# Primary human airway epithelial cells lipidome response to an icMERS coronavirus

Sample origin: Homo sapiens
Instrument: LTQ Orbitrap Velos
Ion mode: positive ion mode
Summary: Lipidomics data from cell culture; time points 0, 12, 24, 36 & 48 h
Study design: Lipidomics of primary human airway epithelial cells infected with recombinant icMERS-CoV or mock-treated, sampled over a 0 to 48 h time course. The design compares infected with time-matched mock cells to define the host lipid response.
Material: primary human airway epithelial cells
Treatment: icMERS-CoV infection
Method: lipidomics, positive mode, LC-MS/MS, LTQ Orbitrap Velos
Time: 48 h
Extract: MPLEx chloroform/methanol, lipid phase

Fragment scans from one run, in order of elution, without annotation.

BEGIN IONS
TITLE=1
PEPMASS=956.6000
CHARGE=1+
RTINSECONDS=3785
616.638 23
368.386 28
356.104 42
292.297 30
282.278 134
264.267 999
252.267 140
184.072 57
END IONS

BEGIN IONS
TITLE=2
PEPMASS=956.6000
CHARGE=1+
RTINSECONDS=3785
939.737 44
938.879 114
938.010 117
896.836 37
895.852 23
861.684 43
825.816 27
794.746 168
673.856 24
632.716 902
631.729 33
616.717 155
614.663 999
602.803 80
577.607 26
561.620 44
396.245 25
370.106 35
356.135 41
351.202 25
350.185 64
282.307 48
264.234 518
END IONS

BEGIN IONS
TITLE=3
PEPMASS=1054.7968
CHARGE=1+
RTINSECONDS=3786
1046.514 120
1037.903 256
1037.029 999
1035.982 218
1022.716 126
976.733 96
950.922 109
905.483 103
797.870 97
773.588 155
771.575 109
755.678 117
742.443 108
716.621 109
659.687 98
605.609 126
603.565 415
494.259 383
493.361 131
492.313 95
469.331 218
468.285 519
466.272 326
452.257 271
451.334 241
450.391 451
449.735 137
442.144 238
440.228 138
426.235 181
424.461 141
408.257 104
396.287 209
370.428 158
356.243 94
354.330 102
END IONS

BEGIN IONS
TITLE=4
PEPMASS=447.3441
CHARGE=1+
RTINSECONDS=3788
431.186 92
429.394 73
307.173 288
289.118 999
287.979 42
148.996 48
141.081 657
99.090 137
85.084 161
END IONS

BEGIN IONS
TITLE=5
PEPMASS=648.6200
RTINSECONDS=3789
631.664 29
630.726 999
629.730 259
618.757 72
617.748 50
612.730 85
600.732 26
408.477 158
390.465 33
366.448 84
349.409 49
331.401 23
301.051 36
300.339 522
282.351 391
265.297 120
264.329 295
END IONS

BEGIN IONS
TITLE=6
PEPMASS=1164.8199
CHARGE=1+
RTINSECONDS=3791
1146.992 501
1132.927 254
1129.156 97
1120.866 82
1107.217 85
1105.093 182
1002.978 427
996.094 88
876.542 82
840.912 226
826.542 104
741.853 114
678.870 544
660.742 191
658.745 164
639.682 98
604.941 134
604.063 760
586.537 98
580.257 125
578.402 625
577.384 173
576.391 195
562.410 999
561.445 227
560.385 83
552.099 100
549.688 90
540.794 68
534.464 124
533.456 171
531.420 84
524.424 69
522.488 204
510.493 105
509.519 83
END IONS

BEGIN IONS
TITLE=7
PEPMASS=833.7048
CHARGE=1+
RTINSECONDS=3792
817.879 44
816.798 195
775.568 326
747.573 61
693.818 72
672.682 34
654.771 34
651.595 57
649.759 37
444.496 31
390.364 32
184.981 208
184.045 999
END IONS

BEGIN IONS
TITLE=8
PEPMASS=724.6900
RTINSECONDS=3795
708.512 422
707.704 126
706.884 79
706.025 42
688.788 29
681.627 69
666.765 154
351.367 999
350.120 23
340.153 216
292.329 22
END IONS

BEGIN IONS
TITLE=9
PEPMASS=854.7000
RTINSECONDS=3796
837.787 83
836.769 166
796.909 35
795.713 999
794.961 138
767.335 36
713.654 45
692.784 32
671.714 40
669.735 68
183.990 357
END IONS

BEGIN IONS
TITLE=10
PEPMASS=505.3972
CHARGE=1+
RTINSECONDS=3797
488.486 101
487.521 999
485.535 26
459.553 44
449.491 47
447.540 62
445.421 25
435.448 23
431.766 38
417.431 44
416.191 26
393.427 31
383.373 24
364.420 47
363.392 50
361.394 42
337.399 37
323.346 25
319.398 24
309.310 45
297.209 38
295.279 23
283.257 149
282.274 29
281.122 28
267.240 33
239.290 27
211.163 27
207.117 29
206.232 31
193.165 96
165.141 24
151.109 61
137.128 42
123.112 22
109.083 48
END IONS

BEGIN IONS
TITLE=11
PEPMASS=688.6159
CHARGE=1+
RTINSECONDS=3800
671.800 371
670.885 999
669.861 244
END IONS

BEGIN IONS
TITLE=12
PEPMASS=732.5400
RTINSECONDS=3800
715.703 24
714.735 206
713.721 126
591.639 578
394.302 261
393.316 476
392.325 396
369.416 37
368.377 59
367.370 25
366.326 56
365.319 188
364.276 102
341.297 70
340.286 118
339.310 71
184.849 36
184.030 999
END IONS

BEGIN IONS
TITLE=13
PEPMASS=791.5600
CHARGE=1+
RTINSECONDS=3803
186.076 107
185.076 208
184.072 999
124.999 52
END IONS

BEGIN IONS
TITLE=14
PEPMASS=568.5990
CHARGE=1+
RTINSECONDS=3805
551.669 315
550.678 999
549.701 357
532.636 114
313.346 104
312.339 795
301.357 100
300.340 771
296.338 309
268.265 272
267.272 215
END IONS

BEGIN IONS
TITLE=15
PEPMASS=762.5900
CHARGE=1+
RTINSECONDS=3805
744.795 26
664.707 41
621.733 33
577.590 103
446.436 24
185.979 55
184.992 187
184.012 999
END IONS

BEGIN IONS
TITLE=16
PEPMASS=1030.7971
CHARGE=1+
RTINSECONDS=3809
1013.978 30
1012.934 340
1011.072 46
996.118 54
971.064 40
935.697 58
931.837 32
929.038 38
898.901 29
868.539 33
839.818 30
764.586 31
749.573 87
745.926 41
723.645 999
688.484 38
687.776 485
671.459 43
625.714 161
603.579 77
577.581 37
531.406 35
520.755 31
470.528 73
468.478 66
454.304 374
448.713 40
443.259 31
442.233 35
436.430 32
430.355 34
428.273 593
426.330 83
424.320 66
405.437 39
291.332 58
END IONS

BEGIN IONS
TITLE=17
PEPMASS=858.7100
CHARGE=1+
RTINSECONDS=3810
840.834 490
800.817 48
799.784 56
798.855 23
696.532 70
673.688 999
185.071 101
183.999 679
END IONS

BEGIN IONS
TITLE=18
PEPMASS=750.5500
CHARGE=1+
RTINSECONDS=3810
733.712 31
732.766 319
732.123 76
718.840 29
708.312 62
707.571 834
706.931 35
692.798 50
691.641 60
690.698 64
689.676 54
688.692 30
652.611 28
627.692 35
626.701 347
609.767 158
608.631 56
604.471 25
587.634 46
565.563 38
511.491 32
484.395 31
412.317 88
391.401 34
390.407 561
388.355 39
387.349 70
386.336 39
372.169 38
371.108 101
364.442 78
361.358 111
186.077 99
184.969 271
184.034 999
164.021 31
END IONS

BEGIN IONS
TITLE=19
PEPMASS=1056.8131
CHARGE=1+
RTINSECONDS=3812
1023.564 76
895.858 67
789.649 87
775.134 68
673.886 76
531.849 69
482.243 102
468.231 135
454.210 999
377.681 82
328.709 75
293.096 70
244.977 69
226.247 66
184.072 126
183.212 64
97.096 81
END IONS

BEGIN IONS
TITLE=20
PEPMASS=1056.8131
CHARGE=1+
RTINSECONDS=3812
1039.852 96
1039.090 163
1038.115 58
915.918 23
909.892 571
881.774 999
766.804 21
651.555 28
587.727 26
539.430 23
511.514 81
508.432 25
496.383 41
483.443 39
482.322 38
479.363 43
470.299 41
468.267 104
454.248 393
452.310 28
356.303 40
END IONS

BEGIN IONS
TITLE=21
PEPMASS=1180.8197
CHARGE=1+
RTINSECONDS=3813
1163.780 115
1163.037 999
1145.442 215
1120.853 156
1120.138 101
1082.150 143
1076.474 174
1040.028 174
1018.995 315
974.790 128
925.872 108
924.735 103
897.913 127
879.202 163
856.995 254
853.029 104
740.884 131
694.813 454
622.804 169
605.692 108
604.124 103
594.492 513
592.531 223
578.386 787
577.491 260
576.558 420
575.287 101
570.383 157
567.522 137
566.380 120
565.434 152
550.378 199
524.437 125
523.458 526
522.491 235
443.352 144
END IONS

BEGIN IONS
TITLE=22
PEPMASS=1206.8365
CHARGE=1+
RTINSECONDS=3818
1191.444 261
1190.085 252
1189.111 999
1164.036 120
1133.716 110
1132.829 285
1123.079 211
1111.868 215
1107.312 154
1070.705 122
1067.031 154
1057.304 286
1045.905 250
1044.995 552
986.421 322
871.595 118
868.687 317
855.971 122
823.862 179
804.437 132
795.917 142
652.121 129
649.027 161
632.673 385
630.343 220
620.457 224
619.519 208
604.301 169
594.384 136
592.302 266
578.249 263
577.589 160
567.516 192
508.588 151
305.334 131
300.340 136
END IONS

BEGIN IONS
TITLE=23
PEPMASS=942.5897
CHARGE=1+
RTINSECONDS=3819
925.944 77
925.131 216
924.338 310
906.975 63
882.776 98
881.821 57
825.869 62
769.495 824
691.501 389
618.758 42
613.457 118
601.457 40
587.467 87
561.488 400
560.830 58
533.381 46
483.350 248
471.375 58
457.328 277
455.384 52
443.322 52
429.305 139
405.335 53
381.163 46
380.346 40
379.303 247
378.178 70
356.914 64
356.105 999
353.270 273
339.213 80
330.207 74
325.232 234
258.113 93
249.167 175
221.120 43
END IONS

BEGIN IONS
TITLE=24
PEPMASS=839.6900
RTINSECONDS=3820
821.863 231
792.743 56
781.723 37
780.683 999
779.640 133
741.620 21
698.714 356
677.834 47
659.822 44
659.123 39
656.556 122
654.775 33
470.673 37
184.012 770
END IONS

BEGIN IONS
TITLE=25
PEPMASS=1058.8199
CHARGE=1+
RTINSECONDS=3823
1042.030 196
1040.878 999
1023.162 166
1000.950 130
936.918 85
885.098 140
883.990 136
871.562 90
856.755 159
802.707 297
792.713 90
790.644 79
788.594 103
738.942 79
730.273 81
696.780 110
658.905 84
619.757 108
603.734 81
577.613 332
508.365 107
498.402 498
497.391 241
483.432 82
482.262 655
472.306 668
464.350 120
463.357 151
456.208 260
455.351 354
454.323 628
453.293 128
447.266 144
446.247 655
428.202 222
426.300 182
END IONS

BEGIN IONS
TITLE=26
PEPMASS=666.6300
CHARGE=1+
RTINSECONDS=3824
666.625 708
648.625 958
630.614 177
612.599 24
408.383 27
349.343 52
318.299 216
313.299 327
312.296 999
311.293 836
310.280 914
309.277 850
300.288 556
283.262 20
282.277 525
265.251 146
264.267 360
252.267 35
123.116 22
111.116 30
109.101 31
97.101 40
95.085 41
END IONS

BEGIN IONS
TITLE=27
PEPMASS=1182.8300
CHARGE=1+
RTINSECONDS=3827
1165.018 999
1150.986 274
1149.159 173
1138.182 145
1136.699 356
1122.921 421
1115.667 140
1095.332 127
1085.144 198
1076.793 332
1061.829 136
1047.951 150
849.234 158
830.481 162
696.874 259
622.480 189
608.308 170
606.591 315
596.582 259
595.354 390
593.375 199
580.571 843
579.470 339
578.414 328
571.724 131
570.394 260
569.366 397
566.356 176
562.089 128
551.528 202
528.432 400
523.528 185
509.369 142
484.526 147
482.472 151
478.585 139
END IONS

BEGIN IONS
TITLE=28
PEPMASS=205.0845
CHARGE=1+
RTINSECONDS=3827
203.085 669
193.826 359
190.076 697
177.125 359
149.131 999
149.059 423
145.101 486
135.115 755
130.982 350
121.100 943
118.980 389
END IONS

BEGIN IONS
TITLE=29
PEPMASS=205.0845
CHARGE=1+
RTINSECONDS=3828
195.140 28
187.184 444
168.956 224
163.955 64
163.106 131
150.101 82
149.134 999
135.137 103
81.111 29
END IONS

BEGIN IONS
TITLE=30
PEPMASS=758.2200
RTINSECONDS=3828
503.105 175
475.000 60
429.086 343
415.034 619
395.350 225
392.290 33
367.319 288
364.260 30
359.026 597
355.068 554
344.975 80
341.016 306
326.963 23
299.060 999
295.102 64
285.008 65
281.049 604
239.093 218
225.042 252
223.063 32
221.083 346
184.072 412
167.054 123
149.044 475
147.065 25
END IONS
